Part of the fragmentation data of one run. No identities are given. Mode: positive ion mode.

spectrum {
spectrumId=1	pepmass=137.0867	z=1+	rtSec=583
Ion m/z,I
54.036,5
54.949,4
55.031,32
55.044,8
59.059,3
59.062,13
69.047,22
79.032,15
79.057,5
83.063,11
95.063,17
96.059,100
97.067,11
110.075,21
110.082,7
120.059,6
127.162,5
137.086,62
}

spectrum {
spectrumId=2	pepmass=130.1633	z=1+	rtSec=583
Ion m/z,I
53.004,1
55.056,1
57.072,8
59.062,1
70.067,2
72.083,2
74.099,12
84.083,1
86.099,1
87.007,2
88.115,32
130.163,100
}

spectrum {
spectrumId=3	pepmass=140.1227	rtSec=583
Ion m/z,I
55.031,4
56.051,7
57.047,6
58.031,14
58.067,41
70.067,10
71.063,7
72.083,5
81.047,7
82.068,9
83.063,14
95.063,8
97.079,9
98.074,100
99.058,17
122.075,42
123.095,11
140.122,29
}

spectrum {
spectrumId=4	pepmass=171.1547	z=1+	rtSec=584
Ion m/z,I
55.054,4
55.056,27
72.047,100
72.083,14
83.088,29
89.074,99
100.115,85
104.000,5
113.110,5
171.155,89
}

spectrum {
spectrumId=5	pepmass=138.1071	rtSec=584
Ion m/z,I
54.036,4
56.052,71
56.944,3
69.047,6
70.031,3
70.067,5
80.052,5
81.047,7
82.068,5
95.063,9
96.058,13
97.043,10
97.079,26
98.087,3
108.059,3
111.058,3
121.080,13
138.107,100
}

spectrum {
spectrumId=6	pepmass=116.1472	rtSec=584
Ion m/z,I
55.056,4
56.051,4
57.072,3
58.067,2
60.047,2
70.067,12
71.088,7
72.083,5
73.086,1
74.099,47
75.058,1
79.057,3
81.072,14
83.075,1
98.099,100
99.103,2
100.115,1
116.147,98
}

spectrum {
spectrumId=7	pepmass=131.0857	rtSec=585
Ion m/z,I
78.001,10
85.079,100
86.099,12
87.007,15
88.007,39
88.115,15
89.118,14
97.013,18
115.966,7
}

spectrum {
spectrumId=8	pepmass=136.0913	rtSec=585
Ion m/z,I
54.036,7
68.052,15
81.047,2
83.062,2
91.057,14
93.048,2
95.063,52
96.059,8
96.071,18
107.064,3
109.080,47
119.064,3
136.091,100
}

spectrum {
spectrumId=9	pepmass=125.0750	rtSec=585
Ion m/z,I
56.051,7
82.068,8
83.063,10
97.079,19
107.063,5
108.084,5
125.075,100
}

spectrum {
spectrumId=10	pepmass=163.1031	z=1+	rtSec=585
Ion m/z,I
54.036,100
68.052,4
81.047,65
82.055,79
95.063,12
97.079,3
121.080,2
122.075,66
123.083,21
136.091,12
140.086,5
163.103,26
}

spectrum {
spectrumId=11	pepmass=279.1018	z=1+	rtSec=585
Ion m/z,I
58.067,3
91.057,5
105.074,4
117.848,3
124.090,4
149.028,19
156.016,3
195.080,3
201.052,20
204.050,9
216.008,3
219.064,38
279.102,100
}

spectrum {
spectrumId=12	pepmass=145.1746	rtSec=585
Ion m/z,I
55.056,1
62.931,40
72.083,2
80.942,1
100.115,24
103.959,6
121.970,100
122.974,2
131.966,2
}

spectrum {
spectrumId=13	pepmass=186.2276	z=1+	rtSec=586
Ion m/z,I
57.072,12
66.981,1
74.099,7
77.101,1
118.971,2
119.979,4
130.163,20
186.228,100
}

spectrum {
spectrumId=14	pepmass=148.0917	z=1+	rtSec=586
Ion m/z,I
64.929,7
66.036,43
67.025,3
67.031,21
76.078,4
80.052,5
105.073,16
107.064,100
108.072,5
123.969,14
124.971,12
125.075,7
148.092,74
}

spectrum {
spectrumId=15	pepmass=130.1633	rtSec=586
Ion m/z,I
57.072,10
59.062,3
60.047,1
70.067,1
72.083,6
74.099,11
84.083,1
85.079,5
86.099,2
87.007,2
87.094,1
88.115,35
92.074,1
113.075,1
113.111,1
130.163,100
}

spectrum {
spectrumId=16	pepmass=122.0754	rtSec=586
Ion m/z,I
54.036,12
56.051,2
64.020,1
68.052,2
70.067,1
81.047,38
82.055,10
95.028,1
95.063,8
104.074,1
105.048,2
105.073,2
122.075,100
}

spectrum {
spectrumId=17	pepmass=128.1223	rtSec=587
Ion m/z,I
58.067,2
59.062,9
60.047,2
70.067,70
83.063,2
84.083,1
85.079,31
86.063,3
87.094,1
100.090,1
111.095,100
128.122,13
}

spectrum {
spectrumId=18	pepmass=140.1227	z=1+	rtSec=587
Ion m/z,I
56.052,9
58.031,15
58.067,42
69.072,5
70.068,11
71.063,10
72.083,5
81.047,6
82.068,6
83.063,14
97.079,9
98.074,100
99.059,14
99.095,6
116.976,6
122.075,38
123.096,7
140.122,20
}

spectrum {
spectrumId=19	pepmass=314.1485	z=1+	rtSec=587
Ion m/z,I
184.118,13
195.815,3
212.113,15
265.156,3
268.105,100
286.116,11
}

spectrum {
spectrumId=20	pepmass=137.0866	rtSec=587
Ion m/z,I
54.036,7
55.031,32
55.044,5
56.052,6
59.062,13
68.052,6
69.047,30
79.032,17
81.047,5
83.063,13
95.063,14
96.059,100
96.083,6
97.066,23
108.059,5
110.075,22
110.082,6
137.086,64
}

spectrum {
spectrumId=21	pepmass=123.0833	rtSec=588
Ion m/z,I
54.036,2
80.052,1
81.047,4
82.055,100
83.063,5
95.063,2
96.071,3
107.064,1
123.084,11
}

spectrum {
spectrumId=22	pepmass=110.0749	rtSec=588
Ion m/z,I
68.052,5
69.047,12
83.063,5
87.007,6
110.075,100
}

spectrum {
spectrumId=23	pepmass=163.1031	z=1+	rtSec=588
Ion m/z,I
54.036,73
68.052,2
81.047,62
82.055,63
83.063,2
95.063,6
97.079,4
98.074,2
105.048,2
121.079,2
122.075,100
123.083,41
134.076,1
136.091,22
140.087,8
143.863,2
146.076,1
163.103,54
}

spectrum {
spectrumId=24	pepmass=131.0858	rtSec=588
Ion m/z,I
53.047,5
57.072,8
58.075,8
69.935,6
74.098,11
75.102,6
85.079,100
86.099,14
88.007,39
88.115,9
89.118,15
97.012,14
115.034,6
}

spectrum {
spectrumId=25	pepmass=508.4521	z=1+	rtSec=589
Ion m/z,I
57.072,13
69.072,12
71.088,11
81.072,5
83.088,7
85.104,6
95.088,9
97.105,5
105.073,5
109.068,6
109.104,7
125.064,8
127.079,16
139.080,38
151.080,5
177.097,4
445.381,25
463.392,100
}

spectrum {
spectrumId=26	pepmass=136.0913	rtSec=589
Ion m/z,I
68.052,9
83.063,6
91.057,34
95.063,47
96.059,6
96.071,7
109.080,42
136.091,100
}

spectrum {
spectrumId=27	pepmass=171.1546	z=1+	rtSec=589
Ion m/z,I
55.056,22
72.047,100
72.083,8
83.088,27
89.074,79
100.115,84
109.929,6
113.111,12
171.154,74
}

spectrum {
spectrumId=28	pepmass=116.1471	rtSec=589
Ion m/z,I
55.056,4
56.051,3
57.072,4
58.067,1
59.062,1
60.046,2
70.067,13
71.052,1
71.088,8
72.083,7
73.086,1
74.099,47
79.057,3
81.072,12
98.100,100
99.103,2
100.115,1
116.147,95
}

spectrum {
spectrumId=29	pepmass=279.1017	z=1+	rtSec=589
Ion m/z,I
91.057,6
105.073,5
108.048,3
117.073,3
124.091,3
149.028,17
173.057,5
201.053,29
204.051,4
219.031,3
219.064,45
279.102,100
}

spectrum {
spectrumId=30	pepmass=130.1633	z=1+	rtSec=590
Ion m/z,I
55.056,1
56.051,1
57.072,8
59.062,3
70.067,1
72.083,7
74.099,10
84.084,1
85.079,4
86.099,1
87.007,2
88.115,33
112.054,3
130.163,100
}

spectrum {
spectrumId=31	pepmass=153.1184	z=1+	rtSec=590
Ion m/z,I
54.036,4
58.067,3
59.062,6
68.052,11
69.047,7
70.067,35
71.063,14
72.083,4
85.079,21
95.063,28
109.079,7
110.075,41
111.083,18
111.095,32
112.090,100
126.107,4
136.091,30
153.118,50
}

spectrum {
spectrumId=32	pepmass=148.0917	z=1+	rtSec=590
Ion m/z,I
64.929,8
66.036,28
67.031,17
80.052,4
105.073,10
107.064,72
108.071,5
123.969,9
124.972,12
125.074,5
148.092,100
}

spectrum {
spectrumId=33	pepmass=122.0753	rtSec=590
Ion m/z,I
54.036,14
56.051,2
68.052,2
80.052,1
81.047,39
82.051,2
82.055,10
95.063,7
104.074,3
105.048,2
105.073,2
122.075,100
}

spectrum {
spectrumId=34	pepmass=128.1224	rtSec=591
Ion m/z,I
58.067,2
59.062,9
60.046,3
68.052,1
70.067,62
83.063,1
84.083,2
85.079,30
86.063,2
86.074,1
87.094,1
96.071,1
100.079,1
111.095,100
128.122,14
}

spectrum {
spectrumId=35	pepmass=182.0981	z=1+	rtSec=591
Ion m/z,I
56.051,2
56.944,21
72.939,20
74.955,3
89.943,3
90.951,8
97.972,18
111.095,5
113.967,100
118.947,5
118.971,3
131.978,24
137.111,2
141.963,16
159.974,22
}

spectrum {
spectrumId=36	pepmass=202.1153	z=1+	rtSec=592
Ion m/z,I
54.036,5
66.036,3
68.052,7
68.101,3
79.032,11
81.047,4
93.048,15
95.063,4
120.059,22
121.067,4
129.150,3
134.075,6
161.087,100
179.098,9
202.115,29
}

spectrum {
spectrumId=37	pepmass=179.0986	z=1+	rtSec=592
Ion m/z,I
56.015,8
56.052,4
68.052,4
69.047,4
77.947,3
95.063,24
97.043,8
97.079,5
110.074,4
111.095,5
120.060,8
124.092,4
136.091,5
137.086,100
138.071,5
138.107,6
179.098,20
}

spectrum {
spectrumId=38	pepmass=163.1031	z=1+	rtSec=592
Ion m/z,I
54.036,100
68.052,3
80.052,1
81.047,75
82.055,73
95.063,13
97.079,6
108.059,1
120.060,1
121.079,2
122.075,80
123.083,32
136.091,16
140.086,6
146.077,1
163.103,40
}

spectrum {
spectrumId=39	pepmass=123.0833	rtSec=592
Ion m/z,I
54.036,2
55.031,1
81.047,4
82.055,100
83.063,6
95.063,2
96.058,1
107.064,1
123.084,28
}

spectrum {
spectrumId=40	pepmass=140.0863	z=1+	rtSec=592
Ion m/z,I
56.052,5
58.031,15
58.067,24
70.067,5
71.063,8
72.047,4
81.047,5
82.068,4
83.063,11
95.063,5
97.079,5
98.074,100
99.058,15
99.078,4
99.095,5
122.075,49
123.095,7
140.086,35
}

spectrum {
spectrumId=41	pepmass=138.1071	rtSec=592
Ion m/z,I
54.036,6
56.051,100
69.047,7
70.031,6
70.067,11
80.052,6
82.068,7
83.063,9
94.068,6
95.063,14
96.059,18
97.043,5
97.079,32
98.074,5
98.087,7
111.095,5
121.080,24
138.107,88
}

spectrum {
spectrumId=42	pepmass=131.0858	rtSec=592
Ion m/z,I
58.075,5
61.914,4
74.099,5
85.079,100
86.099,13
87.007,11
88.007,24
88.115,14
89.118,12
97.013,14
108.906,5
109.967,5
}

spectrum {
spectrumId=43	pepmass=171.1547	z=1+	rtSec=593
Ion m/z,I
55.056,22
72.047,86
72.083,10
83.088,22
89.074,75
100.115,82
111.096,5
113.111,7
143.142,5
154.138,6
171.154,100
}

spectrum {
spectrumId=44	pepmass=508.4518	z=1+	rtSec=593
Ion m/z,I
57.072,38
69.072,19
71.088,25
81.072,10
83.088,11
85.104,15
95.088,14
97.104,11
109.068,8
111.120,9
123.084,15
125.064,11
127.079,34
139.080,74
177.096,9
347.341,12
445.379,21
463.392,100
}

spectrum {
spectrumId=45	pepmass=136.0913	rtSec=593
Ion m/z,I
54.036,10
68.052,30
81.047,5
83.063,7
91.057,34
93.048,8
95.063,91
96.059,9
96.071,36
97.092,4
109.079,65
117.951,4
133.829,4
136.091,100
}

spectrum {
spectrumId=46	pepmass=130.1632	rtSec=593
Ion m/z,I
53.004,1
56.051,1
57.072,9
59.063,2
70.067,1
72.083,4
74.099,11
84.083,1
85.079,3
86.099,1
87.007,2
88.115,40
130.163,100
}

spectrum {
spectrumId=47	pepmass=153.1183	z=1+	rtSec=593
Ion m/z,I
54.036,3
59.062,5
68.052,9
69.047,7
70.067,33
71.063,14
72.083,3
84.058,4
85.079,20
89.005,4
95.063,24
109.079,8
110.075,45
111.083,17
111.095,31
112.090,100
136.091,26
153.118,58
}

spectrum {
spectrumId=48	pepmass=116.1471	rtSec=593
Ion m/z,I
55.056,4
56.052,4
57.072,4
58.067,2
70.067,14
71.051,2
71.088,6
72.083,5
73.086,2
74.099,50
79.057,3
81.072,13
98.100,98
99.103,1
116.147,100
}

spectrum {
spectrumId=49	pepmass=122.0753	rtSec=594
Ion m/z,I
53.963,1
54.036,16
56.051,3
68.052,2
80.052,1
81.047,38
82.051,2
82.055,10
95.063,8
105.048,3
105.073,3
122.075,100
}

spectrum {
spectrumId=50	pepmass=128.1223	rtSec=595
Ion m/z,I
58.067,4
59.062,8
60.046,2
68.052,1
70.067,53
83.063,1
84.083,1
85.079,29
86.063,4
86.074,2
86.099,1
87.094,2
111.095,100
128.122,16
}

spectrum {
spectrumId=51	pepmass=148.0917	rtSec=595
Ion m/z,I
64.929,19
66.036,31
67.031,30
105.073,19
107.064,88
108.071,7
123.968,26
124.972,16
125.075,6
148.091,100
}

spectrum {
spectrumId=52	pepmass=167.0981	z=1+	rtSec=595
Ion m/z,I
56.051,3
59.063,5
68.052,3
82.068,2
83.063,3
84.058,2
84.083,3
85.079,3
109.079,9
110.087,2
111.095,3
112.091,2
124.090,5
125.086,100
126.107,3
150.097,3
150.107,11
167.098,10
}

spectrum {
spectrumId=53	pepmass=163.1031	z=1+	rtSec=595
Ion m/z,I
54.036,63
81.047,57
82.055,72
93.970,3
95.063,8
97.079,7
122.075,100
123.083,40
136.092,22
140.087,10
163.103,51
}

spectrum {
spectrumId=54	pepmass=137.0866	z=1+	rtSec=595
Ion m/z,I
54.036,6
55.031,31
55.044,6
59.062,17
68.052,5
69.047,22
79.032,17
81.047,5
83.063,12
88.009,4
95.063,15
96.059,100
97.067,18
108.059,5
110.075,24
110.082,9
120.060,8
137.086,66
}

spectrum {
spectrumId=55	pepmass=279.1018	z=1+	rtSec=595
Ion m/z,I
124.091,4
149.028,12
173.057,4
201.053,22
219.064,39
279.102,100
}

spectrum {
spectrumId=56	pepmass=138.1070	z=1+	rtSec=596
Ion m/z,I
56.052,97
56.944,6
68.052,9
70.067,11
80.052,8
81.047,8
83.063,12
94.068,9
95.063,25
96.059,22
96.084,7
97.043,17
97.079,43
111.059,10
111.095,9
120.059,7
121.080,28
138.107,100
}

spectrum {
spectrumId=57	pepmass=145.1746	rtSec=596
Ion m/z,I
55.056,2
62.931,34
72.083,1
100.115,24
103.959,5
121.970,100
122.973,2
131.966,2
}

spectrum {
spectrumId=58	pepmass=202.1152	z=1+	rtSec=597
Ion m/z,I
68.052,10
79.032,16
84.986,6
93.048,19
120.060,42
121.067,8
134.075,14
161.087,100
179.099,10
202.115,13
}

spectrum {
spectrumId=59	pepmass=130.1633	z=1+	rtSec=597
Ion m/z,I
52.051,1
57.072,9
59.062,1
72.083,1
74.099,11
86.099,1
87.007,3
88.115,38
107.919,1
130.163,100
}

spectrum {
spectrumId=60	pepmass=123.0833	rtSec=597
Ion m/z,I
54.036,3
81.047,6
82.055,100
82.118,3
83.063,18
93.052,3
96.071,7
123.084,70
}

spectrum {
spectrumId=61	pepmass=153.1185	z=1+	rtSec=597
Ion m/z,I
54.036,3
59.063,5
62.002,3
68.052,10
69.047,6
70.067,27
71.063,11
85.079,16
89.005,4
95.063,28
110.075,37
111.070,3
111.083,17
111.095,31
112.090,100
126.107,6
136.091,29
153.118,58
}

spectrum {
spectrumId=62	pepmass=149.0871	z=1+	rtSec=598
Ion m/z,I
67.031,100
68.052,1
81.047,2
107.064,2
108.059,3
108.072,14
109.079,4
122.075,9
149.087,16
}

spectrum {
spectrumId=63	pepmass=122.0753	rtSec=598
Ion m/z,I
54.036,15
56.052,1
57.036,1
68.052,2
81.047,40
82.051,2
82.055,9
84.967,1
95.063,11
104.074,2
105.048,2
122.075,100
}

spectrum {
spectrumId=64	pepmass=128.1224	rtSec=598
Ion m/z,I
58.067,3
59.062,9
60.046,2
70.067,60
83.063,2
84.083,1
85.079,32
86.063,2
86.074,1
87.094,1
100.079,1
100.090,1
111.095,100
128.122,16
}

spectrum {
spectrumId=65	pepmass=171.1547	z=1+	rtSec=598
Ion m/z,I
55.056,27
72.047,79
72.083,10
83.088,20
89.074,77
100.115,100
111.095,6
113.111,8
128.147,8
171.155,85
}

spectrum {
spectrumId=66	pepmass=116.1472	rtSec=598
Ion m/z,I
55.056,5
56.052,4
57.072,4
58.067,1
60.046,1
70.067,12
71.051,1
71.088,6
72.083,5
73.086,2
74.099,38
79.057,4
81.072,12
98.100,100
99.103,2
100.115,1
116.147,85
}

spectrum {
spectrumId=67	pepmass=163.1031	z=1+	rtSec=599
Ion m/z,I
54.036,88
68.052,2
71.951,2
81.047,77
82.055,76
95.063,11
97.079,4
110.075,2
122.075,100
123.083,47
136.092,16
140.086,10
146.076,1
163.103,60
}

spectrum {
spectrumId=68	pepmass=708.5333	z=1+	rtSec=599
Ion m/z,I
57.072,57
251.054,18
299.351,8
316.093,7
327.088,73
383.151,42
439.217,100
495.282,79
551.344,20
607.412,44
663.474,55
}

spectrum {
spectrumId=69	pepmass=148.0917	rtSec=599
Ion m/z,I
52.904,2
64.929,5
66.023,3
66.036,23
67.031,26
80.051,2
95.998,2
105.073,8
107.064,70
108.072,5
123.968,8
124.972,5
125.075,5
148.092,100
}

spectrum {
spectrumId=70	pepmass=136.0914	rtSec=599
Ion m/z,I
54.036,10
55.031,4
55.043,2
68.052,17
69.047,2
78.903,2
81.047,4
83.063,5
91.057,13
95.063,65
96.058,9
96.071,25
107.064,2
109.080,52
119.064,3
136.091,100
}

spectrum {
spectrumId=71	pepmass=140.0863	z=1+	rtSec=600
Ion m/z,I
56.051,8
57.047,5
58.031,18
58.067,37
70.068,9
71.063,9
81.047,8
82.068,6
83.063,13
95.063,6
97.079,10
98.074,100
99.058,14
99.078,5
108.072,6
122.075,37
123.095,12
140.086,35
}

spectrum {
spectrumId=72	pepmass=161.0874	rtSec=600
Ion m/z,I
60.037,4
67.031,8
68.052,13
79.032,37
80.040,5
82.002,4
93.048,36
120.059,100
121.067,66
134.076,10
138.070,10
161.087,64
}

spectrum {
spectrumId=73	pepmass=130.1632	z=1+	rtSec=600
Ion m/z,I
55.056,1
57.072,10
59.062,2
70.067,1
72.083,7
74.099,11
84.084,1
85.079,4
86.099,1
87.007,1
88.115,29
112.054,2
113.111,1
130.163,100
}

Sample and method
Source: Mus musculus
Instrument: Q Exactive
Study: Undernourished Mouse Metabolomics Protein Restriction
